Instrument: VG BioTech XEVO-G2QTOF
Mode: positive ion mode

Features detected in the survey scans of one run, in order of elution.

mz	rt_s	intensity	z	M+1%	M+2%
142.961	5	2.5e2	-	-	-
153.127	5	1.5e2	-	-	-
154.965	6	1.6e2	-	-	-
159.965	7	2.2e2	-	-	-
97.969	7	1.3e2	-	-	-
171.990	7	1.5e2	-	-	-
96.961	7	2.4e2	-	-	-
142.959	7	1.9e2	-	-	-
158.002	8	1.2e2	-	-	-
184.986	8	2.9e2	-	-	-
186.979	8	1.3e2	-	-	-
118.938	8	1.5e2	-	-	-
145.928	9	1.8e2	-	-	-
159.965	10	2.9e2	-	-	-
107.954	10	1.1e2	-	-	-
145.952	12	1.2e2	-	-	-
156.965	13	2.5e2	-	-	-
171.993	13	2.4e2	-	-	-
154.966	13	1.1e2	-	-	-
143.955	13	1.1e2	-	-	-
143.964	14	1.8e2	-	-	-
131.966	14	1.1e2	-	-	-
193.932	14	1.1e2	-	-	-
156.970	14	1.6e2	-	-	-
97.968	14	2.2e2	-	-	-
182.958	14	1.4e2	-	-	-
142.961	15	2.5e2	-	-	-
145.955	15	1.3e2	-	-	-
171.147	16	1.2e2	-	-	-
153.125	16	1.3e2	-	-	-
159.969	17	2.4e2	-	-	-
139.959	17	1.2e2	-	-	-
172.980	17	1.2e2	-	-	-
140.996	17	1.1e2	-	-	-
182.961	18	1.2e2	-	-	-
163.940	18	2.9e2	-	-	-
97.968	19	2.0e2	-	-	-
171.991	19	2.0e2	-	-	-
147.932	19	1.1e2	-	-	-
184.981	19	2.1e2	-	-	-
169.978	19	1.5e2	-	-	-
241.885	19	1.1e2	-	-	-
146.939	21	1.2e2	-	-	-
182.960	22	1.6e2	-	-	-
145.932	22	1.5e2	-	-	-
184.991	22	1.2e2	-	-	-
153.126	23	1.2e2	-	-	-
96.962	24	2.1e2	-	-	-
159.967	24	3.2e2	-	-	-
182.988	24	2.9e2	-	-	-
145.929	24	1.8e2	-	-	-
187.962	24	1.9e2	-	-	-
154.967	24	1.5e2	-	-	-
149.934	25	1.1e2	-	-	-
153.128	25	1.4e2	-	-	-
117.933	25	1.9e2	-	-	-
156.965	25	1.8e2	-	-	-
117.936	27	1.9e2	-	-	-
159.959	27	1.7e2	-	-	-
139.968	27	1.4e2	-	-	-
142.961	27	2.0e2	-	-	-
182.964	27	1.4e2	-	-	-
107.950	28	2.3e2	-	-	-
143.955	30	2.0e2	-	-	-
171.993	30	1.6e2	-	-	-
163.939	31	3.5e2	-	-	-
96.959	31	1.9e2	-	-	-
97.969	31	2.7e2	-	-	-
117.937	31	1.5e2	-	-	-
118.942	32	3.2e2	-	-	-
145.953	32	1.2e2	-	-	-
139.965	33	1.8e2	-	-	-
147.931	33	1.4e2	-	-	-
171.990	34	1.7e2	-	-	-
184.985	34	2.9e2	-	-	-
184.961	34	1.1e2	-	-	-
182.967	35	1.4e2	-	-	-
113.967	35	1.5e2	-	-	-
146.937	36	1.1e2	-	-	-
139.963	36	1.8e2	-	-	-
96.963	37	1.4e2	-	-	-
154.965	37	1.3e2	-	-	-
117.935	37	1.8e2	-	-	-
142.958	37	1.5e2	-	-	-
156.968	37	1.4e2	-	-	-
169.976	37	1.2e2	-	-	-
159.968	39	2.7e2	-	-	-
147.930	39	1.2e2	-	-	-
149.929	39	1.2e2	-	-	-
163.934	40	1.4e2	-	-	-
159.963	41	1.9e2	-	-	-
184.986	41	1.4e2	-	-	-
107.952	41	1.3e2	-	-	-
117.936	41	1.4e2	-	-	-
163.939	41	2.0e2	-	-	-
171.994	41	1.1e2	-	-	-
96.959	42	1.6e2	-	-	-
153.127	42	1.3e2	-	-	-
140.959	43	2.3e2	-	-	-
95.044	43	1.8e2	-	-	-
244.945	43	1.2e2	-	-	-
123.040	44	2.1e2	-	-	-
74.031	44	1.2e2	-	-	-
298.938	45	3.3e2	-	-	-
106.002	45	3.3e2	-	-	-
100.025	45	2.3e2	-	-	-
355.934	45	2.2e2	-	-	-
146.165	46	2.3e2	-	-	-
158.081	52	1.8e2	-	-	-
223.063	54	1.4e2	-	-	-
109.028	57	3.9e2	-	-	-
723.201	57	3.7e2	-	-	-
99.042	57	3.3e2	-	-	-
121.026	57	2.7e2	-	-	-
186.078	57	2.0e2	-	-	-
87.044	57	1.3e2	-	-	-
335.078	58	4.0e2	-	-	-
128.070	58	3.7e2	-	-	-
410.010	58	3.1e2	-	-	-
113.025	58	2.7e2	-	-	-
204.082	58	2.7e2	-	-	-
148.097	58	1.5e2	-	-	-
324.014	59	2.3e2	-	-	-
291.063	59	1.8e2	-	-	-
442.968	59	1.6e2	-	-	-
70.064	59	1.4e2	-	-	-
84.080	59	1.4e2	-	-	-
171.025	59	1.3e2	-	-	-
429.928	59	1.1e2	-	-	-
115.040	60	3.7e2	-	-	-
517.001	60	2.5e2	-	-	-
139.036	60	2.0e2	-	-	-
495.029	60	1.7e2	-	-	-
837.137	60	1.6e2	-	-	-
305.025	60	1.2e2	-	-	-
216.971	61	1.3e2	-	-	-
333.968	63	2.9e2	-	-	-
291.011	63	1.9e2	-	-	-
172.060	63	1.5e2	-	-	-
113.963	64	2.5e2	-	-	-
394.992	64	1.6e2	-	-	-
311.093	64	1.1e2	-	-	-
177.955	64	2.5e2	-	-	-
247.962	64	1.8e2	-	-	-
323.974	65	2.0e2	-	-	-
278.966	65	1.9e2	-	-	-
275.970	65	1.2e2	-	-	-
315.929	65	1.6e2	-	-	-
116.068	65	1.6e2	-	-	-
285.907	65	1.6e2	-	-	-
190.112	65	1.5e2	-	-	-
278.973	66	2.6e2	-	-	-
291.023	66	2.4e2	-	-	-
102.091	66	2.3e2	-	-	-
160.059	66	1.9e2	-	-	-
172.985	66	1.8e2	-	-	-
293.008	66	1.4e2	-	-	-
186.115	66	1.3e2	-	-	-
324.974	66	1.2e2	-	-	-
388.987	66	1.1e2	-	-	-
101.023	66	2.1e2	-	-	-
405.005	67	3.0e2	-	-	-
334.966	67	2.8e2	-	-	-
202.951	67	2.2e2	-	-	-
113.966	67	1.3e2	-	-	-
291.019	67	2.3e2	-	-	-
310.096	67	2.1e2	-	-	-
101.020	67	1.4e2	-	-	-
147.077	67	1.2e2	-	-	-
310.084	68	2.3e2	-	-	-
142.022	68	1.7e2	-	-	-
71.012	68	1.3e2	-	-	-
161.040	68	1.1e2	-	-	-
303.951	68	1.1e2	-	-	-
229.973	68	3.6e2	-	-	-
115.038	68	3.3e2	-	-	-
307.078	68	1.3e2	-	-	-
319.982	69	2.5e2	-	-	-
190.108	69	1.9e2	-	-	-
184.979	69	1.7e2	-	-	-
333.955	69	1.6e2	-	-	-
251.072	69	2.1e2	-	-	-
379.961	69	1.3e2	-	-	-
177.961	69	1.2e2	-	-	-
144.105	69	1.1e2	-	-	-
113.963	69	2.4e2	-	-	-
229.950	69	2.1e2	-	-	-
259.960	69	1.7e2	-	-	-
380.968	69	1.5e2	-	-	-
113.021	69	1.2e2	-	-	-
217.952	69	1.1e2	-	-	-
364.980	70	2.6e2	-	-	-
131.035	70	1.8e2	-	-	-
287.980	72	3.2e2	-	-	-
130.967	72	2.8e2	-	-	-
379.967	72	2.8e2	-	-	-
256.082	72	2.3e2	-	-	-
336.948	72	1.8e2	-	-	-
245.942	72	1.3e2	-	-	-
202.951	73	3.8e2	-	-	-
